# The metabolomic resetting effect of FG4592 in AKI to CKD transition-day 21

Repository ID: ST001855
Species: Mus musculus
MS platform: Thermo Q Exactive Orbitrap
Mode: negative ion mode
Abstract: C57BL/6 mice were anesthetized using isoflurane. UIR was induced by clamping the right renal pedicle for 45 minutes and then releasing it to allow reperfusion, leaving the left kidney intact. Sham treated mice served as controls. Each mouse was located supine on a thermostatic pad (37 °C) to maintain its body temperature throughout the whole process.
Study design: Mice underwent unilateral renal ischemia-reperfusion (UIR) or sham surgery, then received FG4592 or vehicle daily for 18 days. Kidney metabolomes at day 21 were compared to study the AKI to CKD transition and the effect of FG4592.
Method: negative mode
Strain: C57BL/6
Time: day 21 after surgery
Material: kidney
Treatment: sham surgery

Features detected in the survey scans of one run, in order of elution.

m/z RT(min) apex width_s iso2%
381.055 3.53 8.4e4 19 -
198.077 3.54 2.2e4 24 -
267.062 3.54 3.3e4 5 -
109.003 3.54 3.0e4 40 -
129.055 3.55 2.0e5 2 -
203.997 3.56 8.1e4 9 -
449.042 3.57 2.4e4 16 -
190.054 3.57 6.4e4 27 -
122.024 3.58 4.3e5 5 -
124.039 3.58 2.9e5 6 -
137.023 3.58 2.6e5 30 -
116.034 3.58 2.1e5 17 -
117.927 3.58 1.7e5 75 -
113.023 3.58 1.1e5 2 -
115.039 3.58 1.0e5 5 -
121.028 3.60 2.9e5 4 -
136.890 3.61 3.0e5 16 -
114.933 3.61 7.3e4 131 -
511.144 3.61 5.8e4 5 -
180.015 3.61 3.7e4 5 -
327.025 3.61 4.3e5 6 31
360.999 3.61 3.0e5 6 -
312.109 3.61 5.9e4 5 -
244.060 3.61 3.6e4 4 -
369.975 3.61 3.0e4 5 -
322.989 3.62 2.8e4 6 -
325.985 3.62 6.5e4 5 -
357.044 3.62 4.2e4 4 -
495.119 3.62 2.8e4 3 -
129.055 3.63 2.3e5 9 -
342.988 3.63 2.2e5 5 -
200.056 3.63 8.1e4 5 -
409.111 3.63 5.0e4 5 -
311.051 3.63 3.0e4 4 -
280.037 3.63 2.7e4 5 -
122.023 3.64 4.5e5 3 -
173.986 3.64 5.1e4 13 -
119.035 3.64 4.5e4 11 -
279.996 3.64 4.2e4 17 -
324.987 3.64 2.8e4 6 -
124.039 3.65 2.8e5 8 -
160.982 3.65 2.3e4 44 -
381.216 3.67 3.3e4 5 -
143.915 3.67 1.8e5 25 -
118.050 3.68 1.9e5 13 -
150.041 3.68 2.3e4 6 -
116.034 3.69 2.1e5 13 -
121.028 3.69 2.9e5 6 -
194.896 3.69 3.1e4 8 -
240.871 3.70 3.6e4 87 -
122.023 3.71 4.3e5 4 -
143.915 3.71 2.0e5 2 -
100.003 3.72 2.7e4 53 -
259.130 3.72 4.5e4 8 -
122.023 3.75 4.3e5 3 -
151.025 3.76 2.3e5 19 -
194.045 3.76 4.4e4 8 -
316.891 3.76 2.3e4 86 -
143.915 3.78 1.9e5 4 -
131.034 3.78 1.9e5 4 -
196.910 3.78 5.4e4 89 -
194.915 3.78 2.9e4 61 -
194.897 3.78 2.9e4 15 -
313.932 3.78 2.5e4 33 -
150.041 3.78 2.2e4 3 -
131.034 3.80 1.8e5 5 -
122.023 3.80 4.2e5 6 -
282.085 3.80 2.6e5 21 -
150.041 3.82 2.9e4 4 -
143.915 3.83 2.0e5 3 -
274.881 3.83 5.4e4 39 -
293.115 3.83 2.5e4 28 -
124.039 3.84 2.7e5 5 -
273.884 3.84 1.3e5 66 -
237.871 3.84 3.2e4 73 -
122.023 3.87 4.4e5 3 -
121.028 3.87 2.8e5 13 -
136.890 3.87 2.1e5 5 -
256.920 3.87 4.3e4 63 -
270.889 3.87 3.8e4 54 -
142.050 3.87 2.7e5 22 -
225.017 3.87 2.9e4 7 -
197.903 3.87 2.4e4 23 -
143.914 3.88 1.9e5 2 -
126.030 3.88 1.1e5 38 -
216.854 3.88 3.8e4 57 -
124.039 3.89 2.8e5 3 -
292.141 3.89 6.5e4 6 -
134.896 3.89 2.2e4 3 -
350.861 3.90 6.8e4 56 -
129.054 3.91 2.3e5 59 -
131.034 3.91 2.0e5 2 -
272.960 3.91 4.3e4 72 -
131.034 3.92 1.8e5 5 -
124.039 3.94 2.6e5 1 -
142.050 3.94 2.4e5 10 -
262.130 3.94 1.1e5 6 -
194.897 3.94 2.6e4 15 -
136.890 3.95 2.1e5 4 -
116.034 3.95 2.0e5 20 -
118.050 3.95 1.8e5 9 -
122.023 3.95 4.1e5 3 -
136.890 3.97 1.9e5 9 -
143.915 3.98 2.1e5 7 -
122.023 3.99 4.2e5 1 -
129.018 3.99 1.5e5 13 -
187.108 3.99 4.7e4 7 -
121.028 4.01 2.6e5 7 -
137.023 4.01 2.4e5 13 -
131.034 4.03 1.9e5 4 -
122.023 4.06 4.2e5 3 -
118.050 4.06 1.7e5 3 -
288.937 4.06 6.5e4 88 -
124.039 4.06 2.8e5 4 -
143.915 4.06 2.2e5 4 -
143.915 4.09 2.1e5 2 -
131.034 4.09 1.8e5 3 -
122.023 4.11 4.6e5 6 -
219.077 4.12 3.5e4 9 -
151.025 4.13 1.9e5 8 -
152.045 4.14 2.5e4 7 -
121.028 4.14 2.8e5 7 -
145.050 4.14 1.4e5 22 -
166.050 4.14 1.2e5 18 -
131.070 4.14 8.4e4 93 -
194.897 4.14 2.5e4 23 -
142.050 4.15 2.6e5 43 -
122.023 4.18 4.1e5 2 -
136.890 4.18 1.9e5 30 -
292.141 4.18 1.0e5 8 -
124.039 4.20 2.7e5 2 -
117.018 4.20 2.4e5 20 -
360.072 4.21 5.4e4 41 -
122.023 4.22 4.3e5 3 -
116.034 4.22 1.9e5 3 -
129.018 4.22 1.7e5 26 -
137.023 4.24 2.4e5 4 -
143.914 4.24 2.4e5 8 -
124.039 4.24 2.7e5 3 -
151.025 4.24 2.0e5 9 -
235.954 4.24 5.1e4 87 -
162.041 4.27 6.1e4 5 -
334.898 4.27 2.6e4 41 -
122.023 4.28 4.0e5 2 -
124.039 4.28 2.6e5 3 -
122.023 4.30 4.3e5 2 -
173.986 4.30 4.4e4 13 -
131.034 4.30 1.9e5 8 -
326.111 4.30 2.2e4 21 -
137.023 4.32 2.3e5 4 -
156.066 4.32 2.3e5 24 -
151.025 4.33 2.1e5 4 -
124.039 4.34 2.5e5 2 -
118.050 4.35 1.9e5 21 -
274.891 4.35 2.4e4 25 -
87.007 4.36 4.4e5 10 -
122.023 4.36 4.2e5 4 -
143.914 4.36 2.5e5 13 -
156.066 4.36 2.5e5 2 -
116.034 4.36 2.0e5 7 -
263.134 4.37 2.2e4 5 -
124.039 4.38 2.7e5 6 -
202.108 4.39 5.5e4 7 -
122.023 4.39 4.1e5 4 -
262.130 4.39 1.9e5 7 -
122.023 4.46 4.0e5 2 -
124.039 4.46 2.8e5 2 -
156.066 4.46 2.8e5 9 -
279.996 4.46 4.1e4 13 -
151.025 4.48 2.1e5 21 -
269.067 4.52 4.2e4 19 -
124.039 4.53 2.8e5 9 -
116.034 4.54 1.8e5 3 -
131.034 4.56 1.9e5 3 -
143.914 4.59 2.4e5 10 -
122.023 4.60 4.2e5 9 -
121.028 4.60 2.9e5 28 -
137.023 4.60 2.3e5 7 -
131.034 4.60 1.7e5 2 -
226.966 4.60 4.1e4 85 -
116.034 4.62 1.9e5 4 -
124.039 4.63 2.6e5 1 -
131.034 4.63 1.8e5 2 -
304.915 4.64 2.3e4 59 -
150.041 4.64 2.2e4 4 -
116.034 4.65 2.0e5 3 -
124.039 4.68 2.6e5 3 -
143.915 4.68 2.5e5 5 -
122.023 4.69 4.3e5 4 -
218.997 4.71 3.2e4 11 -
185.092 4.71 2.3e4 34 -
122.023 4.72 4.1e5 3 -
119.035 4.73 5.9e4 4 -
145.050 4.73 1.2e5 57 -
151.025 4.74 2.0e5 6 -
122.023 4.76 4.2e5 3 -
118.050 4.79 1.6e5 5 -
131.034 4.81 1.8e5 14 -
265.042 4.82 3.7e4 5 -
263.045 4.82 1.2e5 4 -
273.074 4.82 8.4e4 5 -
290.064 4.82 3.9e4 4 -
227.067 4.83 1.1e5 5 -
351.870 4.84 2.2e4 28 -
116.034 4.85 1.9e5 7 -
187.108 4.85 2.6e4 10 -
195.913 4.85 2.6e4 32 -
122.023 4.86 4.5e5 6 -
121.028 4.86 2.9e5 21 -
124.039 4.86 2.7e5 11 -
222.077 4.88 3.7e4 9 -
251.079 4.90 3.8e4 16 -
242.944 4.90 2.5e4 27 -
248.974 4.91 2.3e4 11 -
122.023 4.92 4.4e5 9 -
203.049 4.92 3.0e4 9 -
137.023 4.92 2.6e5 14 -
188.092 4.92 1.0e5 24 -
325.108 4.96 5.2e4 5 -
116.034 4.97 2.0e5 5 -
237.092 4.98 3.5e4 8 -
190.054 4.99 8.6e4 7 -
112.984 4.99 4.2e5 93 -
156.066 4.99 2.7e5 7 -
269.067 4.99 1.2e5 10 -
144.915 5.00 4.0e4 41 -
188.986 5.01 3.0e4 5 -
124.039 5.02 2.8e5 14 -
131.034 5.02 2.0e5 16 -
187.905 5.02 2.4e4 27 -
273.892 5.03 1.4e5 87 -
215.877 5.03 2.5e4 16 -
143.914 5.03 3.2e5 31 -
177.902 5.03 6.0e4 49 -
255.881 5.03 4.6e4 64 -
252.088 5.04 7.6e4 10 -
266.090 5.04 4.2e4 10 -
87.007 5.05 4.3e5 37 -
137.023 5.05 2.3e5 9 -
215.033 5.05 4.6e4 86 -
156.066 5.06 3.1e5 4 -
175.959 5.06 4.0e4 176 -
188.002 5.06 1.8e5 4 -
274.892 5.06 3.2e4 19 -
305.838 5.06 2.2e4 13 -
116.906 5.08 4.0e5 2 -
162.893 5.08 3.3e5 2 -
142.050 5.08 2.6e5 20 -
349.997 5.08 4.0e4 5 -
103.002 5.08 2.7e4 8 -
393.987 5.08 2.6e4 2 -
279.040 5.08 2.2e4 6 -
120.900 5.09 2.5e5 2 -
224.912 5.09 2.4e5 6 -
351.036 5.09 7.0e4 4 -
366.999 5.09 5.1e4 5 -
226.909 5.09 2.7e4 5 -
330.070 5.10 3.1e5 4 -
303.051 5.10 2.9e5 4 33
535.156 5.10 2.8e5 3 -
136.890 5.10 1.9e5 36 -
268.071 5.10 1.7e5 4 -
335.062 5.10 1.1e5 5 -
397.032 5.10 7.6e4 4 -
557.138 5.10 6.3e4 2 -
385.010 5.10 3.7e4 3 -
619.108 5.10 3.2e4 3 -
415.005 5.10 2.8e4 4 -
603.131 5.10 2.7e4 3 -
428.979 5.11 1.3e5 3 102
381.055 5.11 9.1e4 4 -
432.973 5.11 3.6e4 3 -
325.033 5.11 2.4e4 5 -
169.050 5.11 2.2e4 14 -
122.023 5.12 4.3e5 5 -
293.055 5.12 3.9e4 8 -
178.948 5.12 3.1e4 50 -
164.890 5.13 4.4e5 3 -
383.115 5.13 3.0e5 7 -
135.011 5.13 2.4e4 25 -
411.062 5.13 2.3e4 2 -
124.039 5.14 2.8e5 7 -
418.983 5.14 2.8e4 5 -
130.982 5.15 1.6e5 71 -
303.084 5.15 5.7e4 8 -
293.115 5.15 5.0e4 5 -
420.980 5.16 2.8e4 6 -
257.078 5.17 1.4e5 7 -
350.072 5.17 2.5e4 2 -
150.041 5.18 3.6e4 8 -
318.062 5.18 2.4e4 2 -
131.034 5.19 1.7e5 3 -
303.841 5.19 2.4e4 7 -
121.028 5.20 2.7e5 10 -
116.034 5.20 2.0e5 4 -
131.034 5.20 1.9e5 4 -
344.077 5.21 5.0e4 6 -
136.890 5.22 1.8e5 4 -
365.136 5.22 6.2e4 3 -
147.019 5.22 2.3e4 6 -
142.050 5.23 2.7e5 17 -
218.963 5.23 3.2e4 17 -
255.135 5.23 2.6e4 3 -
87.007 5.24 4.4e5 7 -
119.906 5.24 3.8e4 11 -
162.900 5.24 2.4e4 12 -
124.039 5.26 3.0e5 4 -
137.023 5.26 2.5e5 2 -
173.957 5.26 6.6e4 16 -
189.113 5.26 2.8e4 8 -
164.057 5.27 1.1e5 42 -
338.857 5.27 4.7e4 15 -
125.046 5.27 3.2e4 5 -
153.041 5.27 2.9e4 5 -
122.897 5.27 1.3e5 13 -
262.820 5.27 7.1e4 10 -
224.056 5.27 2.7e4 4 -
116.901 5.27 2.4e4 13 -
264.817 5.27 2.3e4 10 -
324.799 5.28 6.7e4 8 -
237.092 5.28 4.1e4 4 -
134.894 5.29 4.1e5 3 -
360.072 5.29 2.7e5 3 -
444.974 5.29 1.6e5 5 83
322.802 5.29 3.7e4 7 -
328.793 5.29 2.6e4 7 -
118.898 5.29 2.4e4 13 -
92.927 5.29 2.2e4 11 -
220.082 5.29 2.2e4 9 -
326.796 5.30 5.5e4 8 -
448.968 5.30 5.1e4 6 -
109.003 5.30 4.4e4 20 -
170.081 5.30 3.9e4 9 -
251.079 5.32 1.6e5 3 -
166.887 5.32 9.8e4 13 -
260.823 5.32 7.1e4 10 -
269.079 5.32 2.7e4 3 -
222.897 5.33 4.4e5 15 -
224.894 5.33 4.3e5 15 -
87.007 5.33 4.3e5 3 -
226.891 5.33 1.5e5 15 -
146.960 5.33 1.2e5 229 -
336.860 5.33 1.1e5 16 -
335.066 5.33 6.7e4 3 -
334.863 5.34 1.0e5 15 -
188.092 5.35 4.6e5 4 -
121.028 5.35 2.8e5 9 -
154.946 5.35 1.3e5 16 -
164.062 5.35 5.9e4 5 -
116.034 5.36 2.1e5 7 -
297.120 5.36 8.8e4 4 -
150.041 5.36 3.8e4 13 -
139.039 5.36 2.9e4 30 -
251.114 5.36 2.8e4 3 -
383.115 5.38 4.3e5 3 -
147.044 5.38 3.0e5 5 -
266.090 5.38 7.7e4 3 -
357.090 5.38 5.7e4 6 -
177.030 5.38 2.9e4 43 -
187.061 5.38 2.5e4 14 -
464.995 5.38 2.3e4 3 -
301.094 5.39 9.2e4 6 -
190.054 5.39 2.6e4 8 -
257.078 5.40 2.3e5 5 -
303.084 5.40 8.6e4 5 -
209.045 5.40 2.6e4 5 -
168.040 5.40 2.5e4 6 -
87.007 5.41 4.5e5 7 -
293.055 5.41 3.2e5 5 29
121.028 5.41 2.8e5 3 -
320.074 5.41 1.5e5 4 -
252.088 5.42 3.1e5 4 -
161.081 5.42 4.8e4 11 -
286.913 5.42 3.6e4 9 -
234.081 5.42 2.4e4 7 -
215.092 5.42 2.2e4 14 -
112.984 5.42 4.4e5 22 -
137.023 5.42 2.8e5 34 -
193.061 5.42 1.6e5 5 -
144.029 5.42 2.5e4 6 -
115.919 5.43 2.6e5 5 -
235.954 5.43 7.9e4 12 -
227.997 5.43 4.4e4 4 -
344.077 5.44 5.1e4 3 -
199.097 5.44 4.7e4 32 -
279.055 5.44 3.5e4 9 -
129.054 5.44 4.0e5 17 -
124.039 5.44 3.1e5 26 -
253.033 5.44 4.3e4 5 -
341.085 5.44 2.9e4 5 -
284.126 5.44 2.8e4 7 -
447.225 5.44 2.7e4 3 -
157.013 5.44 2.3e4 3 -
232.925 5.44 2.3e4 22 -
208.934 5.45 2.8e5 6 -
142.050 5.45 2.5e5 2 -
195.905 5.45 1.8e5 31 -
215.032 5.45 1.3e5 6 -
202.054 5.45 1.1e5 8 -
217.030 5.45 4.1e4 6 -
